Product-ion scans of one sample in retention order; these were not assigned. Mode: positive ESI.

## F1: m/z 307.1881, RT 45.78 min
71.011 <10> 85.027 <19> 99.089 <8> 141.069 <20> 148.949 <100> 166.968 <28> 251.052 <5> 289.120 <23>

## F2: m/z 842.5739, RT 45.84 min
262.191 <56> 393.124 <26> 463.241 <29> 470.470 <21> 487.324 <22> 500.564 <88> 518.620 <100> 643.677 <28>
657.642 <55> 662.606 <20> 680.584 <88> 700.677 <21> 701.576 <19> 702.640 <27> 782.678 <34> 783.658 <32>
806.880 <33> 824.708 <71>

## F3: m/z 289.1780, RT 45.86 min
88.077 <37> 106.075 <48> 139.035 <16> 152.193 <9> 171.021 <10> 174.119 <8> 177.176 <9> 219.263 <11>
225.094 <9> 227.232 <20> 228.286 <21> 230.129 <14> 247.206 <19> 254.101 <15> 271.219 <100> 272.249 <13>
280.149 <13> 281.096 <9>

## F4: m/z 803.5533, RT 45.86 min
184.073 <84> 185.076 <7> 219.174 <100> 220.177 <85> 221.180 <19> 803.557 <8>

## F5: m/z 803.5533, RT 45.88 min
203.088 <6> 204.099 <5> 219.135 <100> 220.127 <79> 221.114 <18> 729.410 <4> 730.460 <11> 785.840 <15>
786.597 <34>

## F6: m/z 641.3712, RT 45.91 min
126.108 <4> 128.952 <5> 146.981 <100> 363.673 <5> 433.528 <4> 461.927 <5> 465.186 <5> 495.440 <40>
517.422 <17>

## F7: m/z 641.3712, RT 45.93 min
195.001 <5> 469.410 <4> 495.579 <11> 517.518 <100> 583.486 <6> 623.567 <26> 624.657 <21>

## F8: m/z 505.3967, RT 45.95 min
139.021 <5> 181.096 <6> 293.262 <7> 311.142 <4> 391.407 <5> 403.353 <14> 417.764 <6> 428.279 <10>
431.466 <5> 445.356 <9> 456.553 <6> 464.255 <8> 469.518 <5> 487.548 <100> 488.474 <38> 496.911 <17>
497.561 <10>

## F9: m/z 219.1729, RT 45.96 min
109.067 <8> 137.061 <4> 149.143 <11> 201.185 <13> 203.136 <100>

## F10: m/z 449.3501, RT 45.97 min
85.035 <43> 86.023 <20> 99.017 <33> 100.000 <17> 140.990 <100> 142.048 <80> 143.070 <23> 148.921 <5>
149.894 <6> 288.129 <4> 289.161 <39> 290.111 <82> 291.101 <89> 307.157 <10> 308.171 <36> 309.154 <53>
391.429 <6> 431.382 <34>

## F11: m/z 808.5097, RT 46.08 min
152.006 <15> 219.174 <9> 220.177 <4> 241.156 <8> 242.159 <4> 370.173 <38> 371.176 <29> 372.178 <4>
588.340 <12> 589.342 <32> 590.346 <8> 808.511 <100>

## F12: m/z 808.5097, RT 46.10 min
241.155 <8> 370.262 <42> 371.241 <35> 372.235 <6> 588.513 <43> 589.467 <100> 590.438 <27>

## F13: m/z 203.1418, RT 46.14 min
66.987 <22> 94.948 <14> 102.010 <4> 118.931 <5> 133.171 <9> 142.076 <19> 143.022 <63> 144.947 <9>
147.020 <35> 157.156 <50> 159.120 <29> 161.150 <100> 161.947 <24> 166.088 <14> 175.107 <72> 185.224 <75>
186.074 <49> 188.176 <9>

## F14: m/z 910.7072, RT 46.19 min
283.025 <9> 474.203 <42> 628.669 <13> 647.727 <11> 648.676 <47> 649.565 <27> 650.651 <100> 651.714 <13>
691.353 <19> 692.340 <34> 693.429 <13> 723.698 <8> 783.134 <9> 825.496 <8> 826.581 <7> 852.885 <10>
893.546 <9> 894.450 <10>

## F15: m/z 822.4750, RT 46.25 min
386.164 <12> 459.289 <22> 460.275 <20> 483.332 <20> 484.290 <27> 525.370 <7> 604.387 <83> 623.534 <100>
637.609 <10> 650.560 <8> 724.694 <8> 734.625 <12> 762.413 <8> 763.605 <24> 766.420 <9> 779.562 <8>
804.469 <33> 805.577 <7>

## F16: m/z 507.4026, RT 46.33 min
407.419 <5> 447.338 <10> 448.441 <7> 449.906 <21> 451.410 <5> 461.541 <6> 471.488 <8> 488.831 <6>
489.521 <100>

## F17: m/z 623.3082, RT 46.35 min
249.166 <5> 267.193 <75> 321.980 <55> 339.298 <6> 510.347 <5> 511.299 <4> 561.902 <4> 563.487 <7>
565.688 <6> 567.251 <29> 604.526 <18> 605.621 <55> 606.351 <100> 614.515 <6>

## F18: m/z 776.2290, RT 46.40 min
183.973 <50> 281.023 <14> 296.941 <12> 355.015 <23> 371.021 <43> 389.099 <8> 390.278 <11> 429.079 <27>
445.150 <37> 503.189 <61> 519.078 <16> 522.417 <8> 577.674 <19> 591.653 <19> 635.600 <12> 717.596 <11>
741.077 <100> 758.664 <27>

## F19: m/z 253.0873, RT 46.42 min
59.071 <34> 123.164 <6> 138.084 <8> 151.195 <8> 169.043 <6> 178.155 <6> 192.984 <40> 195.039 <100>
196.226 <12> 197.169 <6> 210.996 <50> 217.163 <12> 235.180 <67> 236.254 <16>

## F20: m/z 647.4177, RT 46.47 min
479.233 <6> 535.296 <53> 591.358 <100> 647.421 <83>

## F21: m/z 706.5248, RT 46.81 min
184.073 <100> 185.076 <23> 186.077 <11>

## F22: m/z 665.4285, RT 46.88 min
591.482 <11> 609.427 <35> 647.517 <100>

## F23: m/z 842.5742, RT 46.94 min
184.034 <6> 393.147 <13> 437.372 <10> 463.393 <22> 487.337 <24> 489.446 <7> 657.747 <36> 719.749 <6>
726.627 <20> 741.586 <100> 750.043 <7> 768.834 <9> 781.432 <5> 782.804 <18> 783.683 <11> 784.708 <11>
824.821 <37> 825.672 <5>

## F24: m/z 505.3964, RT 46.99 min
119.094 <4> 335.285 <4> 395.423 <7> 417.370 <7> 422.286 <4> 449.476 <4> 461.872 <4> 469.551 <11>
487.375 <100> 488.382 <17> 496.918 <18>

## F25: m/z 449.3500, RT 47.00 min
85.036 <28> 86.059 <14> 99.054 <29> 100.067 <14> 141.062 <89> 142.095 <67> 143.107 <15> 148.970 <9>
149.967 <6> 287.697 <5> 289.153 <46> 290.222 <100> 291.185 <98> 307.374 <6> 308.259 <19> 309.281 <24>
391.432 <4> 430.808 <7>

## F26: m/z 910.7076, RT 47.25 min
648.600 <34> 649.716 <29> 650.686 <100> 651.705 <37> 711.634 <31> 723.534 <31> 726.686 <77> 825.663 <33>
830.385 <35> 850.731 <49> 851.672 <58> 875.838 <30> 889.134 <40> 891.133 <49> 892.846 <91> 893.660 <37>
894.497 <58> 895.170 <62>

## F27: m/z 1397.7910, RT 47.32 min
388.120 <4> 534.178 <4> 550.172 <12> 551.177 <6> 552.187 <9> 553.191 <5> 696.230 <19> 697.234 <14>
722.552 <7> 723.556 <11> 884.604 <10> 885.607 <23> 886.609 <6> 1234.742 <8> 1249.732 <8> 1250.738 <75>
1251.741 <31> 1397.796 <100>

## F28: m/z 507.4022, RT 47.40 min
97.100 <32> 98.928 <28> 109.100 <33> 111.116 <33> 123.116 <49> 147.139 <31> 206.937 <28> 225.006 <33>
238.851 <27> 310.163 <30> 339.723 <38> 346.864 <42> 396.421 <24> 476.651 <28> 489.466 <100>

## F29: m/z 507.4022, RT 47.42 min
193.217 <4> 225.005 <5> 409.358 <5> 419.373 <5> 433.468 <10> 443.478 <5> 447.448 <17> 448.465 <7>
449.342 <14> 450.122 <9> 451.281 <6> 461.489 <8> 462.428 <5> 463.552 <5> 465.470 <7> 471.419 <12>
489.447 <100> 490.527 <20>

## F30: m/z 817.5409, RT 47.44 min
203.158 <9> 219.092 <100> 526.390 <12> 576.242 <20> 632.392 <18> 688.323 <44> 743.838 <15> 744.508 <69>
799.645 <7> 800.739 <5>

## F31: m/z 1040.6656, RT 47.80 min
536.629 <28> 698.675 <6> 860.686 <18> 878.786 <5> 929.648 <5> 955.567 <6> 956.682 <6> 981.752 <4>
1022.694 <100>

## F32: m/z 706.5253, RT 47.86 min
184.023 <100> 185.001 <25> 186.084 <14>

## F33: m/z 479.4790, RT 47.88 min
108.997 <29> 111.033 <24> 122.993 <31> 125.038 <28> 137.012 <21> 138.968 <16> 151.049 <46> 153.089 <15>
165.100 <18> 179.077 <20> 193.050 <31> 207.138 <12> 389.350 <76> 407.364 <100> 425.329 <36> 443.459 <30>
461.448 <76> 462.421 <13>

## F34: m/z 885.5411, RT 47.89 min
184.072 <44> 203.052 <14> 267.211 <34> 283.018 <100> 284.021 <35> 285.023 <22> 285.222 <45> 313.273 <15>
341.246 <72> 341.303 <76> 369.276 <21> 570.581 <14> 601.373 <14> 603.529 <21> 625.513 <70> 631.327 <24>
657.348 <43> 723.503 <44>

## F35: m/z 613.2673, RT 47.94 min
239.170 <51> 327.316 <62> 340.029 <26> 594.690 <7> 596.192 <100>

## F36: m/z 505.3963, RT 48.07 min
123.145 <7> 177.228 <6> 267.166 <11> 291.359 <8> 308.279 <8> 391.385 <6> 407.417 <21> 408.341 <7>
447.469 <12> 459.526 <15> 461.555 <8> 463.532 <11> 469.456 <21> 473.490 <8> 486.710 <37> 487.568 <100>
488.543 <47> 497.142 <47>

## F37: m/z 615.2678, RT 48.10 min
239.179 <36> 240.252 <14> 241.256 <11> 327.281 <33> 328.372 <27> 341.101 <7> 342.018 <16> 596.663 <8>
597.637 <33> 598.302 <100>

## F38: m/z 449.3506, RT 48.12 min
85.015 <29> 86.113 <13> 99.006 <24> 100.061 <14> 141.050 <70> 142.043 <54> 143.113 <17> 148.925 <42>
149.927 <37> 151.020 <18> 167.013 <16> 289.155 <33> 290.138 <82> 291.134 <100> 307.178 <16> 308.160 <42>
309.239 <56> 431.482 <37>

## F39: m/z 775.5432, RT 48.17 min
184.073 <100> 185.076 <13> 339.288 <16>

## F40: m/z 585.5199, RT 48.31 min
203.162 <7> 269.253 <24> 281.302 <6> 287.327 <5> 473.380 <5> 529.455 <100> 567.615 <6>

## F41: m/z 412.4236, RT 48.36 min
151.068 <5> 217.992 <10> 282.322 <10> 297.273 <5> 298.235 <4> 301.221 <49> 338.335 <6> 342.333 <10>
352.408 <25> 353.404 <12> 354.338 <5> 367.692 <5> 370.394 <7> 394.404 <100> 395.449 <60> 403.810 <5>

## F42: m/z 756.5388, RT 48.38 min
124.999 <7> 155.010 <5> 184.073 <100> 185.077 <33> 186.077 <24>

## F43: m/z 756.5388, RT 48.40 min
183.988 <48> 185.077 <12> 185.934 <12> 265.194 <7> 281.086 <10> 339.277 <100> 503.224 <5> 603.712 <6>
616.628 <11> 617.627 <12> 683.637 <7> 697.667 <8> 698.597 <19> 699.438 <9> 715.526 <10> 739.585 <64>
740.555 <8>

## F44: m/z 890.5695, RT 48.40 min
286.989 <100> 287.993 <17> 803.548 <7>

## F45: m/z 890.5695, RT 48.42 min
286.987 <100> 288.054 <23> 383.257 <4> 585.703 <7> 590.473 <5> 648.656 <7> 649.648 <5> 782.777 <5>
789.551 <8> 803.783 <22> 854.797 <8> 872.672 <17> 873.655 <6>

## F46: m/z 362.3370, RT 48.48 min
105.104 <8> 151.194 <13> 171.084 <8> 229.084 <8> 247.206 <7> 249.184 <9> 250.187 <9> 250.999 <8>
257.145 <8> 261.273 <6> 281.136 <10> 288.360 <13> 302.209 <14> 307.238 <7> 320.346 <12> 334.322 <17>
344.318 <100> 345.238 <45>

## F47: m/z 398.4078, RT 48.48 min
109.101 <9> 127.089 <8> 134.012 <9> 136.866 <7> 177.898 <7> 201.041 <7> 240.079 <7> 241.996 <7>
268.299 <22> 328.357 <21> 354.370 <13> 370.403 <100> 380.389 <31>

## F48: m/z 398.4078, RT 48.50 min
170.182 <5> 199.096 <9> 296.335 <5> 299.155 <56> 316.357 <4> 325.309 <7> 338.299 <13> 339.242 <7>
340.157 <6> 362.314 <5> 368.332 <9> 380.360 <100> 381.436 <28>

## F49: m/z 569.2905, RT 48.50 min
345.043 <10> 401.105 <54> 457.168 <100>

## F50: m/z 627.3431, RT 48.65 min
173.123 <9> 271.319 <10> 313.341 <9> 314.962 <73> 339.340 <100> 340.334 <13> 341.358 <66> 342.419 <34>
343.363 <8> 345.373 <13> 541.306 <12> 553.627 <10> 567.531 <8> 569.651 <12> 570.921 <11> 585.111 <16>
608.640 <26> 609.623 <57>

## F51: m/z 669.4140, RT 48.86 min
209.150 <12> 283.294 <20> 295.328 <17> 311.382 <15> 340.158 <11> 369.214 <8> 475.429 <9> 539.503 <12>
570.578 <14> 595.758 <8> 609.653 <22> 610.822 <15> 611.539 <100> 623.719 <9> 651.521 <81> 652.172 <29>
652.840 <29> 660.817 <10>

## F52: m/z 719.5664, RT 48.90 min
183.980 <100> 701.601 <20>

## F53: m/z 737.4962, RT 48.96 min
183.948 <100> 184.987 <23> 359.269 <21> 378.389 <28> 482.317 <74> 483.482 <95> 596.527 <85> 619.575 <17>
639.652 <45> 677.702 <27> 678.597 <33> 679.583 <57> 691.631 <15> 701.739 <15> 703.147 <21> 718.738 <38>
719.569 <95> 720.573 <45>

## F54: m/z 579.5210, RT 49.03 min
123.020 <7> 135.044 <11> 137.047 <8> 149.030 <10> 151.050 <8> 165.159 <8> 221.212 <7> 239.181 <56>
240.190 <39> 247.193 <21> 248.219 <22> 265.231 <99> 266.229 <100> 267.203 <16> 321.290 <19> 322.291 <29>
504.574 <32> 561.630 <10>

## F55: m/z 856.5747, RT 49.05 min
183.968 <100> 185.061 <13> 185.978 <10> 450.113 <4> 501.339 <5> 574.346 <7> 601.443 <4> 657.690 <5>
671.606 <7> 731.526 <4> 743.467 <8> 769.605 <6> 775.870 <7> 787.662 <5> 796.461 <12> 797.483 <8>
838.727 <30> 839.570 <15>

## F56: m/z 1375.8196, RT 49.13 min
540.819 <39> 583.532 <38> 780.683 <31> 843.178 <36> 848.843 <37> 897.699 <33> 909.721 <32> 956.819 <47>
1020.029 <30> 1026.022 <100> 1119.381 <41> 1212.104 <75> 1229.818 <77> 1314.786 <78> 1326.414 <41> 1332.288 <50>
1348.682 <49> 1358.274 <31>

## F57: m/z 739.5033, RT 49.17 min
154.982 <18> 184.104 <13> 211.155 <19> 247.256 <22> 265.266 <68> 285.257 <17> 303.356 <40> 321.317 <13>
401.285 <35> 419.237 <26> 457.342 <15> 475.455 <30> 598.502 <11> 603.698 <100> 679.563 <42> 681.690 <13>
721.779 <26> 722.638 <14>

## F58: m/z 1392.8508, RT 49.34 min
558.535 <77> 740.707 <31> 797.417 <27> 860.125 <24> 874.692 <58> 922.115 <31> 934.385 <86> 1037.233 <39>
1049.963 <100> 1133.102 <35> 1221.217 <40> 1230.984 <70> 1255.146 <32> 1269.534 <28> 1274.717 <44> 1314.976 <38>
1316.190 <42> 1375.180 <41>

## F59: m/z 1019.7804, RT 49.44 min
431.908 <13> 544.531 <13> 595.713 <18> 631.587 <13> 644.804 <15> 734.050 <19> 749.538 <16> 759.569 <98>
800.584 <14> 810.401 <21> 881.697 <40> 908.807 <29> 929.061 <16> 959.979 <47> 983.827 <26> 984.969 <14>
1002.186 <100> 1010.718 <20>

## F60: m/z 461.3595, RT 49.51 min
83.046 <5> 85.049 <34> 99.049 <38> 113.025 <10> 141.059 <73> 149.014 <12> 155.082 <66> 289.082 <100>
303.109 <90> 307.154 <32> 321.198 <27> 443.420 <5>

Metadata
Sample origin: Homo sapiens
Acquired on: LTQ Orbitrap Velos
Study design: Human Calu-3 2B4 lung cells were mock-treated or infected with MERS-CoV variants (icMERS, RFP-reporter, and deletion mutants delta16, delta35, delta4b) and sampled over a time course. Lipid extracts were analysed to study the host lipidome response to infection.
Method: lipidomics, positive mode
Treatment: MERS-CoV delta16 mutant infection
Time: 7 hours
Material: Calu-3 2B4 cells
Study: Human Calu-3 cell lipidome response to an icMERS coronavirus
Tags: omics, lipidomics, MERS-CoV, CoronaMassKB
